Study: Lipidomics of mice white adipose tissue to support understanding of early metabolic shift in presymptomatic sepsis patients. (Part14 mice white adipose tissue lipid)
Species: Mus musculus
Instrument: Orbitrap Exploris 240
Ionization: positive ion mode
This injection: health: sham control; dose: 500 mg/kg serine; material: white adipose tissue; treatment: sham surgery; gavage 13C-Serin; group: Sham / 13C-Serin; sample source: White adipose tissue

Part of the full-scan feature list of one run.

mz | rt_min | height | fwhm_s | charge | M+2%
752.560 | 9.50 | 4.6e6 | 12 | - | -
1185.351 | 9.50 | 1.6e6 | 3 | 2 | -
1223.828 | 9.50 | 1.5e6 | 5 | - | -
1193.844 | 9.50 | 1.4e6 | 4 | - | -
1167.335 | 9.50 | 1.0e6 | 3 | - | -
850.559 | 9.50 | 9.5e5 | 20 | - | -
834.679 | 9.51 | 1.5e6 | 4 | - | -
1163.862 | 9.51 | 1.4e6 | 12 | - | -
1201.332 | 9.51 | 1.3e6 | 4 | - | -
783.639 | 9.52 | 1.3e6 | 7 | - | -
819.633 | 9.52 | 7.7e5 | 5 | - | -
753.560 | 9.53 | 2.5e6 | 11 | - | -
851.558 | 9.53 | 8.5e5 | 8 | - | -
759.575 | 9.53 | 8.4e5 | 14 | - | -
427.284 | 9.54 | 2.0e6 | 7 | 1 | -
785.583 | 9.54 | 1.3e6 | 16 | - | -
738.544 | 9.55 | 2.0e6 | 7 | - | -
467.446 | 9.55 | 1.4e6 | 8 | - | -
484.472 | 9.55 | 1.4e6 | 8 | - | -
702.569 | 9.55 | 1.2e6 | 11 | - | -
614.180 | 9.55 | 9.1e5 | 7 | - | -
649.422 | 9.56 | 3.2e6 | 6 | 1 | 21
894.184 | 9.56 | 3.2e6 | 7 | - | -
489.428 | 9.56 | 1.7e6 | 7 | 1 | -
512.504 | 9.56 | 8.5e5 | 7 | 1 | -
1338.088 | 9.56 | 8.5e5 | 6 | 1 | -
485.476 | 9.56 | 7.5e5 | 6 | - | -
898.182 | 9.56 | 7.1e5 | 5 | - | -
926.254 | 9.57 | 9.7e5 | 7 | - | -
633.449 | 9.58 | 3.5e6 | 6 | 1 | -
578.512 | 9.58 | 2.0e6 | 6 | 1 | -
680.544 | 9.58 | 1.0e6 | 10 | - | -
590.515 | 9.58 | 6.8e5 | 8 | - | -
656.527 | 9.59 | 1.6e6 | 7 | 1 | -
862.635 | 9.59 | 1.0e6 | 12 | 1 | -
1320.080 | 9.59 | 7.0e5 | 7 | 1 | -
561.505 | 9.62 | 3.1e6 | 9 | - | -
611.608 | 9.62 | 3.1e6 | 8 | 1 | 12
576.474 | 9.62 | 1.7e6 | 9 | 1 | -
776.559 | 9.62 | 7.2e5 | 10 | - | -
610.503 | 9.63 | 1.4e6 | 12 | - | -
674.537 | 9.63 | 1.1e6 | 7 | 1 | -
631.513 | 9.63 | 8.7e5 | 18 | - | -
1098.012 | 9.64 | 1.0e6 | 5 | 1 | -
578.478 | 9.65 | 7.2e5 | 11 | - | -
794.606 | 9.66 | 2.1e6 | 11 | 1 | -
1346.101 | 9.67 | 8.8e5 | 5 | 1 | -
693.583 | 9.67 | 8.7e5 | 13 | - | -
465.431 | 9.67 | 7.5e5 | 9 | - | -
797.084 | 9.67 | 7.1e5 | 4 | - | -
732.590 | 9.69 | 2.3e6 | 17 | 1 | -
786.524 | 9.69 | 2.2e6 | 13 | 1 | -
790.613 | 9.69 | 2.1e6 | 11 | - | -
803.664 | 9.69 | 1.2e6 | 11 | 1 | -
848.556 | 9.70 | 4.0e6 | 10 | 1 | -
786.505 | 9.70 | 2.7e6 | 12 | - | -
636.519 | 9.70 | 2.1e6 | 9 | 1 | -
786.724 | 9.70 | 1.2e6 | 8 | - | -
679.536 | 9.70 | 1.0e6 | 9 | - | -
810.095 | 9.70 | 9.8e5 | 9 | - | -
688.526 | 9.70 | 8.4e5 | 13 | - | -
817.575 | 9.71 | 8.5e5 | 7 | 2 | -
720.549 | 9.72 | 1.6e6 | 8 | 1 | -
647.457 | 9.72 | 1.6e6 | 8 | - | -
424.778 | 9.72 | 8.5e5 | 10 | 2 | -
498.452 | 9.72 | 7.2e5 | 8 | 1 | -
824.556 | 9.74 | 2.9e6 | 12 | 1 | 33
787.508 | 9.74 | 1.4e6 | 12 | - | -
682.634 | 9.74 | 8.4e5 | 9 | - | -
925.272 | 9.74 | 8.0e5 | 13 | - | -
870.551 | 9.74 | 7.6e5 | 16 | - | -
770.606 | 9.75 | 2.6e6 | 12 | 1 | -
829.677 | 9.75 | 2.1e6 | 9 | 1 | 23
678.531 | 9.75 | 1.7e6 | 11 | - | -
894.556 | 9.75 | 8.2e5 | 11 | 1 | -
796.575 | 9.75 | 7.6e5 | 27 | - | -
821.087 | 9.75 | 7.0e5 | 8 | - | -
814.533 | 9.76 | 1.0e6 | 12 | - | -
475.451 | 9.76 | 8.9e5 | 8 | - | -
652.551 | 9.79 | 8.7e5 | 19 | - | -
702.541 | 9.79 | 8.0e5 | 14 | - | -
566.478 | 9.80 | 6.2e6 | 9 | 1 | 8
834.220 | 9.80 | 4.4e6 | 8 | 1 | 58
922.217 | 9.81 | 1.3e6 | 7 | 1 | 70
692.523 | 9.81 | 1.1e6 | 11 | 1 | -
604.494 | 9.81 | 9.2e5 | 18 | - | -
594.509 | 9.81 | 8.5e5 | 8 | 1 | -
768.591 | 9.81 | 7.3e5 | 10 | 1 | -
818.568 | 9.82 | 8.0e5 | 8 | - | -
738.544 | 9.83 | 2.9e6 | 15 | 1 | 17
571.434 | 9.83 | 2.1e6 | 7 | 1 | -
587.408 | 9.83 | 1.7e6 | 8 | 1 | -
590.514 | 9.83 | 8.7e5 | 9 | - | -
616.494 | 9.84 | 2.5e6 | 12 | 1 | 10
637.423 | 9.84 | 8.5e5 | 11 | 1 | -
950.248 | 9.84 | 7.1e5 | 8 | 1 | 83
621.449 | 9.87 | 9.6e5 | 10 | 1 | -
467.446 | 9.89 | 1.2e6 | 17 | 1 | -
542.478 | 9.89 | 7.5e5 | 11 | 1 | -
662.536 | 9.91 | 1.3e6 | 10 | 1 | -
